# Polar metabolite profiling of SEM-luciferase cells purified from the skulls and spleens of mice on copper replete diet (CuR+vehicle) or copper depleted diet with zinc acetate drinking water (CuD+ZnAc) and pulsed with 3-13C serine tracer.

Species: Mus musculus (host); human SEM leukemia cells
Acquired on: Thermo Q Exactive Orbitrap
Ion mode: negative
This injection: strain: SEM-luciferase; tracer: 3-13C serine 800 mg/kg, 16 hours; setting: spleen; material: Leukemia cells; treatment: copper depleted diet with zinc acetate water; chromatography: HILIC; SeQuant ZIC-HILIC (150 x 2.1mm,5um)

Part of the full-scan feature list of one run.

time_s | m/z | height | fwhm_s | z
461 | 197.974 | 5.9e5 | 10 | -
461 | 193.979 | 5.8e5 | 13 | -
461 | 237.062 | 5.8e5 | 33 | -
463 | 242.080 | 2.5e6 | 17 | -
463 | 124.988 | 1.2e6 | 41 | -
463 | 140.976 | 9.4e5 | 16 | -
463 | 187.025 | 8.5e5 | 23 | -
463 | 74.940 | 8.4e5 | 18 | -
463 | 87.973 | 5.7e5 | 6 | -
465 | 292.073 | 2.4e6 | 16 | -
465 | 175.087 | 2.2e6 | 11 | -
465 | 118.051 | 9.7e5 | 11 | -
465 | 154.063 | 5.1e5 | 9 | -
466 | 112.988 | 3.0e6 | 21 | -
466 | 123.062 | 1.9e6 | 11 | -
466 | 278.003 | 1.4e6 | 14 | -
466 | 269.015 | 1.2e6 | 5 | -
466 | 578.950 | 9.8e5 | 11 | -
466 | 155.035 | 8.8e5 | 14 | -
466 | 201.018 | 8.0e5 | 33 | -
466 | 217.036 | 7.9e5 | 15 | -
466 | 313.034 | 5.5e5 | 41 | -
466 | 172.025 | 5.0e5 | 33 | -
466 | 142.015 | 3.6e5 | 17 | -
466 | 586.993 | 3.4e5 | 17 | -
466 | 338.046 | 3.1e5 | 11 | -
467 | 201.022 | 2.4e6 | 16 | -
467 | 175.040 | 1.5e6 | 9 | -
467 | 152.996 | 1.2e6 | 39 | -
467 | 136.863 | 5.7e5 | 7 | -
467 | 166.015 | 3.7e5 | 26 | -
468 | 391.090 | 1.8e6 | 9 | -
468 | 228.010 | 1.8e6 | 20 | -
468 | 212.999 | 1.7e6 | 11 | -
468 | 215.033 | 1.7e6 | 39 | -
468 | 383.048 | 1.6e6 | 21 | -
468 | 275.041 | 1.5e6 | 18 | -
468 | 185.004 | 1.4e6 | 34 | -
468 | 235.046 | 1.3e6 | 21 | -
468 | 294.070 | 1.3e6 | 15 | -
468 | 75.009 | 1.2e6 | 28 | -
468 | 324.066 | 1.0e6 | 16 | -
468 | 349.999 | 9.8e5 | 13 | -
468 | 409.100 | 9.2e5 | 25 | -
468 | 245.007 | 5.8e5 | 13 | -
468 | 156.002 | 5.8e5 | 16 | -
468 | 331.089 | 4.9e5 | 7 | -
468 | 217.030 | 4.8e5 | 24 | -
468 | 250.029 | 4.6e5 | 16 | -
468 | 352.974 | 3.4e5 | 17 | -
468 | 265.038 | 2.9e5 | 10 | -
469 | 357.069 | 3.0e6 | 8 | 1
469 | 321.047 | 2.9e6 | 9 | 1
469 | 309.064 | 2.2e6 | 13 | -
469 | 175.089 | 1.9e6 | 11 | -
469 | 233.067 | 1.2e6 | 14 | -
469 | 263.041 | 9.5e5 | 21 | -
469 | 319.032 | 7.7e5 | 6 | -
469 | 308.068 | 6.0e5 | 13 | -
469 | 118.999 | 4.9e5 | 16 | -
469 | 279.073 | 4.4e5 | 17 | -
470 | 348.063 | 2.6e6 | 15 | -
470 | 355.053 | 7.8e5 | 14 | -
470 | 422.041 | 5.7e5 | 13 | -
470 | 206.031 | 5.4e5 | 24 | -
470 | 291.073 | 5.3e5 | 18 | -
470 | 272.089 | 4.9e5 | 22 | -
470 | 336.063 | 4.7e5 | 14 | -
470 | 298.157 | 3.1e5 | 14 | -
471 | 364.058 | 2.0e6 | 14 | -
471 | 72.993 | 2.0e6 | 24 | -
471 | 222.999 | 2.0e6 | 8 | -
471 | 337.059 | 1.6e6 | 14 | 1
471 | 125.025 | 1.2e6 | 18 | -
471 | 215.057 | 1.2e6 | 16 | -
471 | 383.065 | 1.2e6 | 13 | -
471 | 224.997 | 6.2e5 | 9 | -
471 | 320.966 | 5.8e5 | 12 | -
471 | 288.971 | 5.1e5 | 10 | -
471 | 353.072 | 4.2e5 | 6 | -
473 | 291.969 | 2.7e6 | 10 | -
473 | 153.020 | 4.8e5 | 9 | -
473 | 439.091 | 4.5e5 | 10 | -
473 | 112.012 | 4.3e5 | 14 | -
473 | 256.950 | 3.9e5 | 8 | -
473 | 145.051 | 3.7e5 | 12 | -
473 | 451.092 | 3.6e5 | 7 | -
473 | 118.015 | 3.0e5 | 9 | -
473 | 317.050 | 2.7e5 | 6 | -
473 | 379.052 | 2.7e5 | 12 | -
474 | 363.056 | 1.2e6 | 16 | -
474 | 293.966 | 1.0e6 | 10 | -
474 | 166.999 | 5.5e5 | 10 | -
474 | 123.009 | 4.9e5 | 10 | -
474 | 187.098 | 3.8e5 | 8 | -
474 | 321.082 | 3.8e5 | 9 | -
474 | 246.043 | 3.7e5 | 14 | -
474 | 171.007 | 3.3e5 | 10 | -
474 | 362.994 | 3.3e5 | 13 | -
474 | 313.165 | 2.9e5 | 13 | -
474 | 161.036 | 2.8e5 | 13 | -
474 | 609.938 | 2.7e5 | 8 | -
474 | 291.009 | 2.3e5 | 8 | -
474 | 392.066 | 2.3e5 | 7 | -
475 | 213.982 | 2.4e6 | 23 | -
475 | 151.004 | 1.9e6 | 13 | -
475 | 137.007 | 1.3e6 | 10 | -
475 | 430.010 | 1.0e6 | 10 | -
475 | 135.033 | 5.5e5 | 12 | -
475 | 394.993 | 5.1e5 | 15 | -
475 | 363.095 | 4.8e5 | 24 | -
475 | 193.008 | 4.6e5 | 12 | -
475 | 183.013 | 4.4e5 | 12 | -
475 | 83.025 | 4.2e5 | 14 | -
475 | 140.983 | 3.9e5 | 8 | -
475 | 274.972 | 3.8e5 | 10 | -
475 | 362.043 | 3.0e5 | 8 | -
476 | 138.015 | 1.7e6 | 12 | -
476 | 448.020 | 1.3e6 | 12 | -
476 | 283.265 | 1.3e6 | 15 | -
476 | 326.189 | 1.1e6 | 24 | -
476 | 281.471 | 1.0e6 | 15 | -
476 | 88.041 | 9.4e5 | 15 | -
476 | 512.992 | 6.8e5 | 7 | -
476 | 167.005 | 6.4e5 | 12 | -
476 | 277.975 | 5.9e5 | 10 | -
476 | 565.946 | 4.9e5 | 14 | -
476 | 229.036 | 4.4e5 | 9 | -
476 | 92.048 | 4.3e5 | 12 | -
476 | 276.037 | 4.0e5 | 14 | -
476 | 199.991 | 3.9e5 | 15 | -
476 | 407.084 | 3.4e5 | 20 | -
476 | 381.049 | 3.4e5 | 15 | -
476 | 86.025 | 3.0e5 | 7 | -
476 | 138.002 | 2.4e5 | 8 | -
476 | 361.041 | 2.4e5 | 8 | -
477 | 383.987 | 2.3e6 | 12 | 1
477 | 165.002 | 1.5e6 | 12 | -
477 | 121.012 | 1.3e6 | 10 | -
477 | 166.055 | 1.0e6 | 13 | -
477 | 293.176 | 9.8e5 | 16 | -
477 | 419.065 | 6.6e5 | 13 | -
477 | 318.053 | 4.5e5 | 14 | -
477 | 454.008 | 4.2e5 | 12 | -
477 | 409.044 | 3.6e5 | 10 | -
477 | 198.005 | 3.6e5 | 10 | -
477 | 159.030 | 3.2e5 | 13 | -
477 | 139.994 | 2.9e5 | 12 | -
478 | 303.466 | 1.7e6 | 15 | -
478 | 258.986 | 1.4e6 | 20 | -
478 | 396.972 | 9.2e5 | 21 | -
478 | 295.886 | 5.2e5 | 14 | -
478 | 137.025 | 4.0e5 | 25 | -
478 | 307.049 | 3.2e5 | 9 | -
478 | 140.036 | 2.4e5 | 7 | -
480 | 218.031 | 2.3e6 | 21 | -
480 | 461.076 | 1.2e6 | 14 | -
480 | 331.049 | 9.2e5 | 10 | -
480 | 402.050 | 3.8e5 | 9 | -
480 | 304.464 | 3.2e5 | 9 | -
480 | 184.992 | 3.2e5 | 9 | -
480 | 135.971 | 3.0e5 | 9 | -
480 | 108.000 | 2.9e5 | 12 | -
480 | 200.986 | 2.9e5 | 7 | -
480 | 98.025 | 2.5e5 | 7 | -
480 | 174.993 | 2.5e5 | 7 | -
480 | 135.986 | 2.0e5 | 9 | -
481 | 203.020 | 2.2e6 | 10 | -
481 | 138.986 | 1.7e6 | 20 | -
481 | 110.991 | 1.4e6 | 16 | -
481 | 335.063 | 1.2e6 | 13 | -
481 | 121.030 | 6.9e5 | 17 | -
481 | 394.064 | 6.2e5 | 10 | -
481 | 212.076 | 5.8e5 | 13 | -
481 | 407.064 | 5.7e5 | 10 | -
481 | 122.025 | 4.9e5 | 13 | -
481 | 100.987 | 3.8e5 | 16 | -
481 | 460.080 | 3.5e5 | 9 | -
481 | 96.978 | 3.5e5 | 13 | -
481 | 100.988 | 3.5e5 | 8 | -
482 | 259.985 | 1.5e6 | 15 | -
482 | 408.060 | 1.4e6 | 18 | -
482 | 259.978 | 1.1e6 | 16 | -
482 | 363.039 | 8.5e5 | 13 | -
482 | 165.020 | 8.3e5 | 12 | -
482 | 193.024 | 7.2e5 | 13 | -
482 | 333.047 | 7.1e5 | 14 | -
482 | 205.036 | 5.2e5 | 9 | -
482 | 193.036 | 4.3e5 | 14 | -
482 | 95.980 | 4.3e5 | 10 | -
482 | 330.053 | 2.9e5 | 8 | -
483 | 80.965 | 1.5e6 | 15 | -
483 | 88.004 | 1.4e6 | 24 | -
483 | 346.057 | 1.3e6 | 9 | -
483 | 347.044 | 1.1e6 | 9 | -
483 | 349.043 | 8.4e5 | 16 | -
483 | 102.020 | 8.1e5 | 17 | -
483 | 229.987 | 6.3e5 | 13 | -
483 | 233.031 | 5.8e5 | 23 | -
483 | 407.046 | 5.6e5 | 7 | -
484 | 255.233 | 2.4e6 | 21 | 1
484 | 389.035 | 2.1e6 | 8 | -
484 | 429.050 | 2.0e6 | 7 | -
484 | 489.071 | 5.6e5 | 5 | -
484 | 428.053 | 5.4e5 | 6 | -
484 | 110.025 | 5.4e5 | 12 | -
485 | 421.064 | 1.7e6 | 9 | -
485 | 372.032 | 1.6e6 | 7 | -
485 | 449.076 | 9.7e5 | 13 | -
485 | 134.048 | 8.8e5 | 3 | -
485 | 122.991 | 8.7e5 | 14 | -
485 | 392.053 | 7.4e5 | 6 | -
486 | 406.010 | 2.6e6 | 17 | -
486 | 365.037 | 1.9e6 | 17 | -
486 | 361.049 | 1.5e6 | 5 | -
486 | 392.037 | 1.3e6 | 5 | -
486 | 312.173 | 1.1e6 | 14 | -
488 | 189.004 | 2.1e6 | 23 | -
488 | 350.050 | 2.0e6 | 9 | -
490 | 390.038 | 2.6e6 | 8 | -
490 | 571.054 | 2.2e6 | 9 | -
491 | 353.993 | 1.8e6 | 12 | -
492 | 88.012 | 1.9e6 | 15 | -
492 | 313.054 | 1.7e6 | 9 | -
495 | 253.003 | 2.9e6 | 32 | -
495 | 91.716 | 2.3e6 | 23 | -
496 | 117.008 | 2.9e6 | 30 | -
500 | 91.717 | 2.4e6 | 30 | -
500 | 114.028 | 1.4e6 | 18 | -
504 | 131.035 | 2.8e6 | 36 | -
511 | 487.202 | 2.7e6 | 49 | -
512 | 351.046 | 2.6e6 | 9 | -
513 | 391.089 | 2.4e6 | 16 | -
513 | 88.012 | 2.0e6 | 6 | -
513 | 73.030 | 1.9e6 | 13 | -
514 | 349.042 | 1.7e6 | 15 | -
516 | 247.047 | 1.8e6 | 19 | -
518 | 174.984 | 2.0e6 | 7 | -
518 | 361.049 | 1.8e6 | 28 | -
519 | 229.977 | 2.6e6 | 10 | -
519 | 253.032 | 1.9e6 | 11 | -
519 | 174.966 | 1.9e6 | 14 | -
519 | 724.175 | 1.7e6 | 6 | -
519 | 217.036 | 1.3e6 | 24 | -
519 | 102.056 | 1.2e6 | 10 | -
519 | 140.983 | 1.1e6 | 9 | -
520 | 152.989 | 2.5e6 | 16 | -
520 | 861.203 | 1.6e6 | 9 | -
520 | 287.041 | 1.3e6 | 11 | -
520 | 262.018 | 1.2e6 | 10 | -
520 | 473.187 | 7.9e5 | 19 | -
521 | 138.986 | 2.1e6 | 100 | -
521 | 803.149 | 2.0e6 | 8 | -
521 | 228.024 | 1.9e6 | 11 | -
521 | 409.100 | 1.7e6 | 18 | -
521 | 344.007 | 1.7e6 | 15 | -
521 | 515.233 | 1.7e6 | 17 | -
521 | 941.178 | 1.5e6 | 5 | -
521 | 437.021 | 1.4e6 | 22 | -
521 | 258.985 | 1.4e6 | 58 | -
521 | 547.139 | 1.2e6 | 15 | -
521 | 136.994 | 1.0e6 | 23 | -
521 | 350.050 | 7.7e5 | 19 | -
522 | 152.060 | 3.1e6 | 13 | -
522 | 723.174 | 2.9e6 | 14 | -
522 | 256.056 | 1.8e6 | 9 | -
522 | 825.131 | 1.5e6 | 9 | -
522 | 943.177 | 8.4e5 | 5 | -
522 | 488.077 | 5.9e5 | 9 | -
523 | 175.052 | 2.2e6 | 6 | -
523 | 268.056 | 2.0e6 | 14 | -
523 | 295.068 | 1.4e6 | 6 | -
523 | 643.093 | 1.2e6 | 10 | -
523 | 353.010 | 1.1e6 | 13 | -
523 | 307.989 | 1.1e6 | 8 | -
523 | 523.076 | 9.5e5 | 17 | -
523 | 108.992 | 9.1e5 | 97 | -
523 | 242.177 | 8.9e5 | 37 | -
523 | 144.002 | 7.9e5 | 9 | -
523 | 507.081 | 6.7e5 | 15 | -
523 | 408.061 | 6.3e5 | 5 | -
524 | 347.044 | 1.2e6 | 9 | -
524 | 312.173 | 1.1e6 | 19 | -
524 | 205.160 | 8.6e5 | 8 | -
524 | 108.043 | 6.5e5 | 15 | -
524 | 74.025 | 4.8e5 | 9 | -
526 | 169.015 | 1.2e6 | 19 | -
526 | 335.035 | 1.2e6 | 9 | -
527 | 98.967 | 1.5e6 | 92 | -
527 | 175.060 | 9.0e5 | 16 | -
527 | 321.002 | 6.5e5 | 6 | -
527 | 137.941 | 5.2e5 | 32 | -
528 | 376.042 | 2.7e6 | 33 | 1
528 | 116.983 | 8.9e5 | 99 | -
528 | 111.020 | 8.1e5 | 28 | -
528 | 226.997 | 4.8e5 | 28 | -
529 | 461.076 | 1.7e6 | 33 | -
529 | 214.049 | 1.2e6 | 15 | -
529 | 390.082 | 8.7e5 | 10 | -
529 | 174.990 | 5.4e5 | 13 | -
530 | 402.050 | 1.1e6 | 25 | -
530 | 335.063 | 1.0e6 | 6 | -
530 | 189.004 | 7.1e5 | 21 | -
531 | 259.978 | 1.2e6 | 19 | -
531 | 361.023 | 8.9e5 | 23 | -
531 | 194.992 | 8.0e5 | 20 | -
531 | 276.988 | 6.8e5 | 5 | -
531 | 349.059 | 4.8e5 | 8 | -
532 | 392.053 | 1.6e6 | 36 | -
532 | 261.062 | 1.4e6 | 36 | -
532 | 571.055 | 9.2e5 | 13 | -
532 | 157.124 | 8.0e5 | 111 | -
532 | 572.002 | 7.5e5 | 20 | -
532 | 229.987 | 6.3e5 | 23 | -
532 | 228.997 | 6.0e5 | 21 | -
532 | 308.982 | 5.1e5 | 105 | -
534 | 152.989 | 2.3e6 | 98 | -
534 | 225.041 | 7.7e5 | 10 | -
534 | 260.993 | 6.6e5 | 14 | -
534 | 373.025 | 6.1e5 | 13 | -
534 | 335.080 | 4.1e5 | 9 | -
535 | 259.985 | 1.8e6 | 43 | -
535 | 152.036 | 5.0e5 | 53 | -
536 | 396.973 | 7.8e5 | 8 | -
536 | 96.978 | 6.9e5 | 22 | -
536 | 144.002 | 5.8e5 | 17 | -
536 | 113.992 | 3.9e5 | 30 | -
537 | 201.021 | 1.4e6 | 28 | -
537 | 183.971 | 1.3e6 | 26 | -
537 | 453.090 | 9.6e5 | 40 | -
537 | 428.951 | 9.5e5 | 21 | -
537 | 166.023 | 8.2e5 | 14 | -
537 | 126.986 | 6.3e5 | 16 | -
537 | 189.041 | 5.3e5 | 23 | -
537 | 339.961 | 5.3e5 | 12 | -
537 | 382.966 | 4.6e5 | 21 | -
538 | 110.025 | 1.3e6 | 22 | -
538 | 263.041 | 4.4e5 | 14 | -
538 | 321.084 | 4.4e5 | 16 | -
539 | 227.961 | 2.3e6 | 23 | -
539 | 327.034 | 1.3e6 | 31 | -
539 | 394.064 | 9.2e5 | 18 | -
539 | 221.082 | 6.4e5 | 35 | -
539 | 236.998 | 6.0e5 | 14 | -
539 | 321.002 | 5.8e5 | 6 | -
539 | 114.020 | 4.9e5 | 15 | -
540 | 305.052 | 2.9e6 | 43 | -
540 | 389.035 | 2.3e6 | 16 | -
540 | 427.959 | 1.9e6 | 22 | -
540 | 278.999 | 9.9e5 | 26 | -
540 | 252.526 | 8.8e5 | 10 | -
540 | 175.000 | 8.7e5 | 10 | -
540 | 193.008 | 7.2e5 | 9 | -
540 | 276.988 | 5.2e5 | 40 | -
542 | 174.964 | 1.3e6 | 16 | -
542 | 205.036 | 9.2e5 | 15 | -
542 | 308.069 | 7.4e5 | 16 | -
542 | 345.045 | 6.1e5 | 23 | -
542 | 309.061 | 4.7e5 | 10 | -
542 | 525.038 | 4.6e5 | 12 | -
542 | 125.900 | 4.5e5 | 9 | -
542 | 135.971 | 3.6e5 | 9 | -
542 | 407.084 | 3.3e5 | 20 | -
542 | 100.004 | 3.0e5 | 16 | -
543 | 275.980 | 2.4e5 | 16 | -
544 | 205.160 | 9.3e5 | 90 | -
544 | 207.030 | 6.1e5 | 28 | -
544 | 395.085 | 3.9e5 | 16 | -
544 | 197.912 | 3.5e5 | 25 | -
544 | 181.992 | 3.4e5 | 10 | -
544 | 494.084 | 3.3e5 | 10 | -
545 | 80.965 | 2.2e6 | 82 | -
545 | 350.976 | 1.1e6 | 53 | -
545 | 397.965 | 7.7e5 | 35 | -
545 | 471.027 | 5.5e5 | 14 | -
545 | 145.051 | 5.5e5 | 27 | -
545 | 100.988 | 5.0e5 | 39 | -
545 | 149.046 | 4.5e5 | 26 | -
545 | 297.084 | 4.2e5 | 13 | -
545 | 409.009 | 4.0e5 | 13 | -
545 | 124.994 | 3.2e5 | 17 | -
545 | 265.148 | 3.2e5 | 21 | -
546 | 356.994 | 2.7e6 | 12 | -
546 | 171.007 | 2.3e6 | 13 | -
546 | 249.062 | 1.5e6 | 20 | -
546 | 175.995 | 1.5e6 | 14 | -
546 | 297.883 | 1.1e6 | 16 | -
546 | 394.053 | 9.6e5 | 32 | -
546 | 177.993 | 9.5e5 | 10 | -
546 | 176.993 | 9.5e5 | 13 | -
546 | 331.049 | 7.2e5 | 28 | -
546 | 495.081 | 6.8e5 | 25 | -
546 | 153.020 | 4.0e5 | 35 | -
546 | 228.052 | 3.8e5 | 12 | -
546 | 235.046 | 3.1e5 | 15 | -
547 | 213.002 | 1.6e6 | 14 | -
547 | 256.237 | 6.9e5 | 13 | -
547 | 143.108 | 3.6e5 | 12 | -
547 | 393.069 | 3.1e5 | 17 | -
547 | 246.043 | 2.9e5 | 17 | -
